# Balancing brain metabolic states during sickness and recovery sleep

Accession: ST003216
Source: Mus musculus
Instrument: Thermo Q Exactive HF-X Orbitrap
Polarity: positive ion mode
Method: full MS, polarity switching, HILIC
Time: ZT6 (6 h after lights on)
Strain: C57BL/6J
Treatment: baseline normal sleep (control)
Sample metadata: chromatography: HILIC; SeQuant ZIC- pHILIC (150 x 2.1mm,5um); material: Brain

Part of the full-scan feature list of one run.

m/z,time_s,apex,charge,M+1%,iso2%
694.8474,963,2.8e5,-,-,-
711.8103,963,2.8e5,-,-,-
705.8380,963,2.6e5,-,-,-
822.7932,963,2.5e5,-,-,-
541.8193,963,2.3e5,-,-,-
874.7563,963,2.3e5,-,-,-
616.8376,963,2.2e5,-,-,-
623.8285,963,2.1e5,-,-,-
203.2230,963,2.1e5,-,-,-
936.7569,963,2.0e5,-,-,-
561.8283,963,1.9e5,-,-,-
812.7557,963,1.8e5,-,-,-
733.7925,963,1.7e5,-,-,-
718.8014,963,1.7e5,-,-,-
587.8097,963,1.6e5,-,-,-
128.9612,963,1.6e5,-,-,-
128.9455,963,1.6e5,-,-,-
816.7014,963,1.5e5,-,-,-
832.7652,963,1.4e5,-,-,-
168.9283,963,1.3e5,-,-,-
952.7666,963,1.3e5,-,-,-
958.7382,963,1.3e5,-,-,-
826.7384,963,1.2e5,-,-,-
234.8889,963,1.2e5,-,-,-
234.0770,964,2.5e6,1,8,-
698.7923,964,3.9e5,-,-,-
314.9024,964,2.8e5,-,-,-
795.7926,964,2.6e5,-,-,-
710.7370,964,2.6e5,-,-,-
147.9981,964,2.6e5,-,-,-
753.8017,964,2.5e5,-,-,-
689.8284,964,2.4e5,-,-,-
559.8554,964,2.3e5,-,-,-
842.8018,964,2.2e5,-,-,-
772.7378,964,2.2e5,-,-,-
620.7826,964,2.0e5,-,-,-
691.8012,964,2.0e5,-,-,-
778.8294,964,1.9e5,-,-,-
760.7927,964,1.8e5,-,-,-
583.8100,964,1.7e5,-,-,-
